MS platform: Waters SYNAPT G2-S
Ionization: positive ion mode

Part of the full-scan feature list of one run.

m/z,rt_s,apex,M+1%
468.7530,1261,2.3e2,-
464.7782,1261,2.0e2,-
385.8431,1265,7.8e2,-
290.8541,1265,6.3e2,-
302.0761,1265,5.0e2,-
345.8526,1265,4.6e2,-
255.8769,1265,4.2e2,-
297.8727,1265,3.1e2,-
268.8746,1265,3.1e2,-
355.8021,1265,2.9e2,-
235.1696,1265,2.6e2,-
195.8876,1265,2.6e2,-
299.8281,1265,2.2e2,-
505.8007,1265,2.1e2,-
357.8497,1265,1.9e2,-
206.9007,1265,1.9e2,-
444.7697,1265,1.6e2,-
306.8941,1265,1.5e2,-
379.8235,1270,7.0e2,-
369.8389,1270,4.1e2,-
419.7750,1270,2.9e2,-
367.8004,1270,2.5e2,-
340.8261,1270,2.0e2,-
194.9090,1273,4.0e2,-
367.8216,1273,3.5e2,-
223.9054,1273,3.4e2,-
226.8997,1273,2.9e2,-
424.7909,1273,2.6e2,-
337.8624,1278,4.4e2,37
439.7956,1278,3.0e2,-
501.7612,1278,2.9e2,-
371.8009,1278,2.0e2,-
305.8634,1278,2.0e2,-
336.8550,1278,2.0e2,-
209.9269,1281,6.4e2,-
310.8657,1281,3.8e2,-
304.8899,1281,3.3e2,-
286.9174,1281,3.1e2,-
408.7897,1281,2.8e2,-
325.8678,1281,2.4e2,-
434.7756,1281,2.3e2,-
347.8190,1281,2.2e2,-
242.9243,1281,2.1e2,-
296.9046,1285,5.6e2,-
379.8185,1285,3.8e2,-
375.8505,1285,3.8e2,-
348.8874,1285,2.9e2,-
355.8092,1285,2.1e2,-
247.8814,1285,1.9e2,-
507.7603,1285,1.4e2,-
329.8456,1289,8.5e2,-
328.8784,1289,8.4e2,-
295.8363,1289,5.4e2,-
418.7785,1289,4.2e2,-
340.8386,1289,4.1e2,-
357.8076,1289,3.3e2,-
437.8195,1289,3.3e2,-
389.8148,1289,3.0e2,-
407.7903,1289,2.7e2,-
373.8174,1289,2.7e2,-
334.8310,1289,2.2e2,-
363.8111,1289,2.0e2,-
431.8512,1289,1.8e2,-
463.8177,1289,1.6e2,-
179.9153,1293,6.2e2,-
218.8671,1293,3.7e2,-
309.9391,1293,3.3e2,-
391.8142,1293,3.3e2,-
235.8717,1293,2.7e2,-
193.9308,1293,2.6e2,-
196.8973,1293,2.3e2,-
417.8127,1293,2.3e2,-
356.8005,1293,2.1e2,-
327.8445,1293,1.6e2,-
262.8580,1297,6.8e2,-
350.8951,1297,5.4e2,-
469.7862,1297,4.7e2,-
302.8882,1297,3.3e2,-
286.8806,1297,3.1e2,-
319.8464,1297,2.7e2,-
387.8038,1297,2.5e2,-
479.7509,1297,2.4e2,-
317.8166,1297,2.1e2,-
347.8398,1297,1.5e2,-
339.8314,1301,6.7e2,-
314.8766,1301,6.4e2,-
370.8390,1301,4.6e2,-
345.8560,1301,4.5e2,-
387.8370,1301,3.6e2,-
312.8396,1301,3.5e2,-
207.9036,1301,3.3e2,-
394.7885,1301,3.0e2,-
341.8388,1301,2.9e2,-
475.8105,1301,2.7e2,-
281.0991,1301,2.5e2,-
462.7746,1306,3.7e2,-
375.8092,1306,2.6e2,-
377.8551,1306,2.4e2,-
349.8117,1306,1.9e2,-
368.8232,1306,1.6e2,-
308.8675,1309,6.0e2,-
236.9396,1309,4.7e2,-
270.9022,1309,4.1e2,-
392.8104,1309,3.6e2,-
412.8021,1309,3.1e2,-
256.9268,1309,3.1e2,-
310.8730,1309,3.0e2,-
477.7749,1309,3.0e2,-
461.7717,1309,2.8e2,-
418.7698,1309,2.3e2,-
438.8301,1309,1.6e2,-
269.9101,1312,6.8e2,-
282.9050,1312,5.5e2,-
245.8934,1312,5.3e2,-
234.8628,1312,5.1e2,-
414.2652,1312,5.1e2,-
350.8889,1312,4.0e2,-
308.8624,1312,3.7e2,-
157.8981,1312,3.4e2,-
263.8859,1312,3.1e2,-
266.9161,1312,3.1e2,-
162.9387,1312,3.0e2,-
453.7841,1312,2.8e2,-
130.0503,1312,2.5e2,-
264.8589,1312,2.5e2,-
363.8211,1312,2.5e2,-
365.8261,1312,2.4e2,-
209.9437,1312,2.1e2,-
248.9039,1312,2.0e2,-
316.8648,1312,1.9e2,-
573.6922,1312,1.4e2,-
224.9119,1317,8.6e2,-
320.8611,1317,2.8e2,-
415.8007,1317,2.2e2,-
485.7673,1317,1.6e2,-
335.8622,1321,9.5e2,-
402.8074,1321,6.1e2,-
267.8775,1321,5.1e2,-
401.7981,1321,5.0e2,-
252.8757,1321,3.3e2,-
411.7913,1321,3.1e2,-
382.8299,1321,3.1e2,-
186.8994,1321,2.7e2,-
441.7922,1321,2.7e2,-
388.8431,1321,1.7e2,-
270.9120,1325,3.1e2,-
407.7828,1325,3.1e2,-
613.1560,1325,2.4e2,-
499.7603,1325,1.9e2,-
290.8624,1329,6.6e2,-
474.7664,1329,3.0e2,-
305.8712,1329,2.2e2,-
419.8187,1329,1.6e2,-
399.7964,1333,5.4e2,-
367.8251,1333,4.5e2,-
439.7905,1333,4.4e2,-
428.0370,1333,3.9e2,-
365.1076,1333,3.6e2,-
394.7888,1333,3.4e2,-
552.7534,1333,3.4e2,-
429.7732,1333,2.7e2,-
304.8953,1333,2.7e2,-
531.7623,1333,2.2e2,-
375.8155,1333,2.2e2,-
311.8633,1333,1.9e2,-
392.8174,1337,5.7e2,-
350.8943,1337,5.0e2,-
430.9130,1337,4.4e2,-
314.8812,1337,4.4e2,-
314.8452,1337,4.2e2,-
386.8036,1337,2.9e2,-
281.0963,1337,2.5e2,-
441.2976,1337,2.4e2,-
404.8096,1337,1.9e2,-
380.8205,1337,1.9e2,-
258.8874,1340,4.8e2,-
162.9370,1340,4.0e2,-
447.8052,1340,2.8e2,-
259.8821,1340,2.6e2,-
242.9238,1340,2.5e2,-
405.8470,1340,2.5e2,-
507.7802,1340,2.5e2,-
370.0533,1340,2.2e2,-
252.9020,1340,2.0e2,-
309.8642,1345,5.5e2,-
239.8754,1345,4.9e2,-
324.8332,1345,4.4e2,-
467.7916,1345,3.2e2,-
379.7907,1345,3.2e2,-
251.9038,1345,3.1e2,-
409.8181,1345,3.0e2,-
477.7732,1345,2.9e2,-
234.9035,1345,2.6e2,-
309.8480,1345,2.6e2,-
177.9013,1345,2.3e2,-
408.7877,1345,2.2e2,-
456.7612,1345,2.2e2,-
418.8778,1345,1.9e2,-
419.7848,1345,1.8e2,-
445.8001,1345,1.7e2,-
345.8507,1348,4.5e2,-
397.7920,1348,3.4e2,-
247.8843,1348,3.1e2,-
387.8046,1348,3.1e2,-
229.1417,1348,2.9e2,-
242.8799,1348,2.8e2,-
424.7913,1348,2.3e2,-
222.9056,1348,2.0e2,-
354.8712,1348,1.9e2,-
328.8747,1353,7.1e2,-
412.7656,1353,4.0e2,-
470.7971,1353,3.3e2,-
664.1674,1353,3.2e2,-
376.8559,1353,2.2e2,-
402.7733,1353,1.9e2,-
425.7951,1353,1.8e2,-
398.8316,1353,1.5e2,-
209.9278,1357,9.8e2,-
347.8493,1357,5.3e2,-
337.8608,1357,4.2e2,-
234.8676,1357,3.4e2,-
428.0323,1357,3.3e2,-
219.0553,1357,2.5e2,-
368.8372,1357,2.3e2,-
546.7255,1357,2.1e2,-
368.8316,1361,4.6e2,-
462.7699,1361,2.7e2,-
457.7693,1361,2.3e2,-
229.1383,1361,2.2e2,-
464.7795,1361,2.0e2,-
314.8745,1365,4.4e2,-
162.9392,1365,3.8e2,-
200.9258,1365,3.4e2,-
251.9001,1365,3.2e2,-
348.8868,1365,3.0e2,-
335.8543,1365,2.1e2,-
313.8417,1365,1.7e2,-
245.8909,1368,7.5e2,-
296.9046,1368,6.8e2,-
286.8832,1368,4.3e2,-
258.8907,1368,4.2e2,-
367.8400,1368,3.3e2,-
492.7779,1368,3.1e2,-
212.9194,1368,3.0e2,-
352.8309,1368,3.0e2,-
309.8526,1368,2.8e2,-
168.9254,1368,2.4e2,-
375.8064,1368,2.2e2,-
417.7733,1368,1.7e2,-
195.1196,1368,1.7e2,-
547.7315,1368,1.4e2,-
357.8417,1373,6.5e2,-
234.8612,1373,5.8e2,-
213.8890,1373,3.7e2,-
258.8814,1373,3.5e2,-
223.9074,1373,3.1e2,-
434.7814,1373,2.9e2,-
192.9391,1373,2.9e2,-
412.7586,1373,2.8e2,-
297.8761,1373,2.6e2,-
172.8640,1373,2.6e2,-
278.8351,1373,2.1e2,-
365.0974,1373,1.7e2,-
389.7824,1373,1.7e2,-
346.8539,1373,1.7e2,-
227.8838,1376,6.8e2,-
295.8712,1376,5.8e2,-
336.8623,1376,4.8e2,-
401.8052,1376,4.2e2,-
236.9364,1376,4.1e2,-
289.8563,1376,3.8e2,-
251.8693,1376,3.6e2,-
370.8317,1376,3.5e2,-
341.8343,1376,3.3e2,-
247.8887,1376,2.9e2,-
302.8546,1376,2.7e2,-
296.8389,1376,2.5e2,-
360.8899,1376,2.5e2,-
428.0402,1376,2.1e2,-
270.9159,1376,2.1e2,-
268.8728,1376,1.9e2,-
363.8621,1381,6.0e2,-
389.8118,1381,4.4e2,-
234.9000,1381,4.4e2,-
280.8688,1381,4.1e2,-
281.8617,1381,3.7e2,-
387.8420,1381,3.1e2,-
242.8852,1381,3.0e2,-
363.8176,1381,2.9e2,-
235.8742,1381,2.8e2,-
411.7576,1381,2.4e2,-
393.8226,1381,2.4e2,-
441.2968,1381,2.1e2,-
453.7856,1381,2.0e2,-
225.9124,1381,1.7e2,-
446.7647,1381,1.3e2,-
179.9165,1385,6.1e2,-
135.0029,1385,5.8e2,-
243.8836,1385,2.5e2,-
242.9268,1385,1.8e2,-
193.9191,1385,1.7e2,-
329.8495,1389,5.0e2,-
316.8694,1389,2.8e2,-
397.8300,1389,2.7e2,-
470.7950,1389,2.7e2,-
461.7684,1389,2.3e2,-
241.8792,1393,7.5e2,-
136.0622,1393,7.0e2,-
166.9331,1393,3.4e2,-
168.9163,1393,2.9e2,-
325.8318,1393,2.8e2,-
223.9035,1393,2.3e2,-
341.8403,1393,2.3e2,-
489.7371,1393,2.2e2,-
373.8152,1393,2.1e2,-
385.8339,1396,5.2e2,-
247.8827,1396,4.0e2,-
270.9099,1396,3.7e2,-
217.8575,1396,3.5e2,-
244.9077,1396,3.1e2,-
217.8928,1396,2.5e2,-
130.0504,1396,2.3e2,-
312.8372,1396,2.3e2,-
387.8302,1396,1.8e2,-
356.8018,1396,1.8e2,-
255.8820,1401,4.1e2,-
264.8988,1401,3.8e2,-
270.9054,1401,3.7e2,-
352.8261,1401,2.5e2,-
284.8757,1401,2.4e2,-
248.8835,1401,2.4e2,-
213.9208,1401,2.1e2,-
309.8606,1404,5.8e2,-
258.8851,1404,5.6e2,-
385.8499,1404,4.4e2,-
218.8673,1404,3.7e2,-
226.9007,1404,2.9e2,-
193.9152,1404,2.9e2,-
252.9055,1404,2.7e2,-
170.9294,1404,2.4e2,-
135.0448,1404,2.0e2,-
345.8205,1404,1.7e2,-
219.9360,1409,4.3e2,-
273.8892,1409,3.6e2,-
477.7764,1409,3.0e2,-
186.9221,1409,2.8e2,-
194.9337,1409,2.7e2,-
336.8662,1409,2.5e2,-
400.8125,1409,2.3e2,-
409.8245,1409,2.3e2,-
422.8580,1409,2.2e2,-
266.8576,1409,1.7e2,-
181.9339,1412,6.1e2,-
339.8283,1412,5.7e2,-
184.8826,1412,5.5e2,-
217.8630,1412,4.5e2,-
407.8254,1412,3.9e2,-
213.8861,1412,3.0e2,-
382.8345,1412,2.6e2,-
405.8422,1412,1.9e2,-
230.9286,1412,1.7e2,-
286.9201,1417,4.7e2,-
229.1422,1417,4.1e2,-
281.1003,1417,3.3e2,-
262.9221,1417,3.0e2,-
304.8904,1417,2.8e2,-
467.7906,1417,2.5e2,-
292.8570,1417,2.4e2,-
368.8304,1417,2.1e2,-
227.8809,1417,2.0e2,-
367.8068,1417,1.6e2,-
328.8772,1421,5.8e2,-
251.9026,1421,4.4e2,-
179.9914,1421,3.9e2,-
263.8714,1421,3.6e2,-
411.7944,1421,3.2e2,-
439.7941,1421,2.8e2,-
203.0519,1421,2.5e2,-
438.8252,1421,2.1e2,-
212.9198,1421,2.0e2,-
347.8438,1421,1.8e2,-
235.8752,1424,3.8e2,-
166.9321,1424,2.2e2,-
408.8305,1424,2.1e2,-
403.8112,1424,1.9e2,-
430.8065,1424,1.6e2,-
301.8478,1429,5.6e2,-
329.8411,1429,5.1e2,-
239.8769,1429,4.8e2,-
192.9408,1429,4.0e2,-
260.8896,1429,3.2e2,-
280.8671,1429,3.2e2,-
350.8228,1429,2.9e2,-
382.8291,1429,2.7e2,-
323.8275,1429,2.2e2,-
305.8673,1429,2.0e2,-
193.9303,1432,4.8e2,-
140.9678,1432,3.8e2,-
234.8985,1432,3.2e2,-
334.8432,1432,2.5e2,-
